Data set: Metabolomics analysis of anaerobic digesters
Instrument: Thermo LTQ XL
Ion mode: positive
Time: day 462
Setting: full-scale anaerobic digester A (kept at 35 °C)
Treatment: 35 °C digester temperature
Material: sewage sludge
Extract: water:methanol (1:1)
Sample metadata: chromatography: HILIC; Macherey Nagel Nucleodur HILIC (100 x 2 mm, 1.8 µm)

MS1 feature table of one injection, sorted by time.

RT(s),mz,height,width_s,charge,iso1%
389,152.053,8.4e3,18,-,-
389,158.154,7.6e3,45,-,-
390,254.175,5.6e4,17,1,20
390,340.144,1.2e4,15,-,-
391,112.895,2.3e4,18,-,-
391,319.303,8.9e3,21,-,-
392,124.086,2.4e4,35,-,-
392,448.275,1.4e4,22,-,-
392,81.045,1.0e4,11,-,-
392,170.128,8.8e3,15,-,-
392,137.045,8.2e3,19,-,-
393,114.091,1.8e4,9,-,-
393,165.109,5.2e4,9,-,-
393,286.273,8.6e3,4,-,-
394,131.162,8.1e3,34,-,-
394,512.415,7.7e3,14,-,-
395,104.992,3.8e4,13,-,-
395,146.093,8.8e3,22,-,-
396,286.150,4.1e4,19,1,15
396,379.147,2.3e4,21,-,-
396,495.194,2.2e4,24,-,-
396,432.281,1.4e4,6,-,-
396,153.053,1.0e4,17,-,-
396,391.284,8.8e3,30,-,-
398,475.309,1.8e4,10,-,-
398,286.123,7.8e3,7,-,-
399,471.183,3.9e4,21,1,34
399,512.399,3.3e4,15,-,-
400,268.104,3.0e5,42,-,-
400,60.044,2.7e5,9,-,-
400,455.349,2.4e4,17,-,-
400,326.067,1.1e4,18,-,-
400,469.204,1.0e4,17,-,-
400,267.172,8.6e3,14,-,-
400,230.248,8.3e3,45,-,-
400,242.113,8.1e3,26,-,-
401,453.333,1.4e4,8,-,-
401,453.355,1.3e4,8,-,-
402,165.109,5.9e4,7,1,7
402,190.012,2.5e4,22,-,-
402,491.298,3.7e5,13,1,24
402,306.059,9.0e4,24,1,11
402,459.350,8.5e3,13,-,-
403,511.395,1.3e5,15,-,-
403,104.992,4.6e4,7,-,-
403,269.107,2.3e4,38,-,-
403,497.235,1.6e4,14,-,-
403,136.940,1.3e4,34,-,-
403,124.087,8.5e3,5,-,-
404,476.306,6.8e4,14,1,12
404,342.212,4.1e4,27,1,16
404,290.085,2.0e4,18,-,-
404,477.309,1.8e4,5,-,-
404,381.152,1.4e4,23,-,-
404,453.328,1.2e4,18,-,-
404,513.402,8.2e3,8,-,-
404,511.188,7.7e3,11,-,-
405,502.373,8.4e3,12,-,-
406,60.044,2.7e5,7,-,-
406,360.222,3.2e4,23,-,-
406,326.157,1.8e4,16,-,-
406,475.314,1.7e4,13,-,-
406,363.141,1.4e4,24,-,-
407,166.106,4.5e4,32,-,-
407,474.290,1.7e4,23,-,-
407,365.178,1.2e4,21,-,-
408,145.097,1.1e4,7,-,-
408,355.136,9.7e3,9,-,-
409,244.092,1.5e5,19,1,8
409,520.331,4.7e4,26,-,-
409,111.066,2.7e4,56,-,-
409,302.269,1.8e4,9,-,-
409,223.075,1.2e4,20,-,-
409,288.117,1.2e4,28,-,-
409,326.378,1.1e4,9,-,-
409,326.067,1.0e4,12,-,-
410,406.202,1.8e5,21,1,27
410,165.109,7.8e4,6,-,-
410,83.060,1.7e4,21,-,-
410,487.177,1.5e4,11,-,-
410,325.072,1.4e4,14,-,-
410,146.094,1.2e4,4,-,-
410,529.199,9.0e3,9,-,-
410,178.125,7.9e3,10,-,-
412,274.237,1.6e4,33,-,-
412,276.280,4.4e4,5,-,-
413,282.048,1.3e4,22,-,-
413,419.276,8.2e3,14,-,-
414,274.281,9.2e4,17,-,-
414,274.265,8.4e4,6,1,26
414,274.284,4.0e4,10,-,-
414,304.300,2.3e4,10,-,-
414,274.252,2.2e4,15,-,-
414,274.295,1.8e4,6,-,-
414,274.302,1.4e4,4,-,-
414,113.071,1.1e4,10,-,-
415,274.260,4.3e4,13,-,-
415,274.290,2.2e4,15,-,-
415,274.339,1.9e4,13,-,-
415,474.291,1.8e4,8,-,-
415,256.257,7.9e3,10,-,-
416,60.044,3.0e5,12,-,-
416,274.286,3.9e4,19,-,-
416,274.208,2.0e4,14,-,-
416,274.250,1.9e4,13,-,-
416,274.244,1.2e4,10,-,-
416,274.241,1.1e4,16,-,-
417,300.289,8.1e4,9,1,21
417,358.343,2.4e4,5,-,-
417,325.072,1.3e4,5,-,-
418,274.257,3.1e4,13,-,-
418,274.296,2.3e4,15,-,-
419,286.274,3.5e4,8,-,-
419,274.248,1.1e4,11,-,-
420,60.044,2.7e5,6,-,-
420,275.285,1.3e4,14,-,-
421,112.050,3.3e4,17,-,-
421,112.888,8.3e3,8,-,-
421,272.258,7.7e4,10,1,14
421,275.271,3.1e4,17,-,-
421,330.312,1.6e4,6,-,-
421,614.447,1.6e4,7,-,-
421,643.470,1.2e4,6,-,-
421,585.929,9.2e3,9,-,-
422,165.109,7.3e4,11,-,-
422,330.311,1.8e4,8,-,-
423,274.279,1.2e5,19,1,17
423,262.238,1.6e4,13,-,-
423,286.106,1.5e4,21,-,-
423,113.071,9.9e3,13,-,-
423,344.228,9.0e3,26,-,-
424,258.242,2.3e5,7,1,11
424,286.119,2.9e4,4,-,-
424,316.296,2.5e4,8,-,-
424,541.261,1.7e4,8,-,-
424,521.335,1.4e4,23,-,-
424,518.316,1.3e4,31,-,-
424,146.094,9.0e3,9,-,-
424,331.340,7.9e3,16,-,-
424,251.069,7.7e3,14,-,-
425,101.071,3.3e5,4,-,-
425,242.284,2.9e5,17,1,11
425,60.044,2.9e5,6,-,-
425,556.405,1.7e4,9,2,55
425,274.302,1.3e4,7,-,-
426,322.055,3.9e4,10,-,-
426,527.384,1.2e4,10,-,-
427,284.098,1.3e5,18,1,11
427,165.109,1.0e5,5,-,-
427,274.269,6.0e4,6,-,-
427,328.321,2.8e4,12,1,23
427,536.327,2.5e4,19,-,-
427,498.363,1.1e4,7,-,-
428,246.242,1.2e5,13,1,12
428,166.106,7.2e4,10,-,-
428,358.368,3.3e4,29,1,22
428,111.066,2.4e4,20,-,-
428,225.134,7.9e3,12,-,-
428,164.079,7.9e3,10,-,-
429,390.357,3.5e4,21,-,-
429,372.347,3.1e4,10,-,-
429,368.425,2.0e4,13,-,-
429,176.139,1.6e4,23,-,-
429,151.096,8.3e3,8,-,-
429,306.080,8.1e3,17,-,-
430,118.086,5.1e4,39,-,-
430,356.352,2.0e4,22,-,-
430,262.201,1.6e4,29,-,-
430,313.154,1.1e4,10,-,-
430,330.336,3.0e4,25,-,-
430,83.060,1.0e4,26,-,-
431,370.331,2.6e4,14,1,27
431,362.326,2.5e4,10,-,-
431,344.167,2.3e4,15,-,-
431,325.072,1.9e4,30,-,-
431,127.086,1.3e4,4,-,-
431,391.361,8.0e3,20,-,-
432,371.265,1.7e4,17,-,-
432,260.222,1.5e4,10,-,-
432,344.316,1.3e4,10,-,-
432,150.094,8.4e3,9,-,-
433,60.044,3.5e5,12,-,-
433,286.120,2.0e4,8,-,-
433,429.318,1.7e4,14,-,-
434,562.341,1.3e4,19,-,-
434,609.387,9.5e3,13,-,-
434,289.112,7.8e3,18,-,-
435,302.305,6.6e4,25,1,17
435,393.247,1.4e4,19,-,-
435,164.120,8.6e3,12,-,-
436,244.263,2.6e5,9,1,13
436,218.211,7.5e4,12,-,-
437,288.253,2.3e5,13,1,14
437,564.358,5.3e4,14,1,19
437,346.306,9.1e3,12,-,-
438,260.258,3.3e4,6,-,-
438,585.287,1.9e4,14,-,-
438,228.268,1.6e4,5,-,-
438,214.253,1.4e4,12,-,-
438,314.269,1.1e4,7,-,-
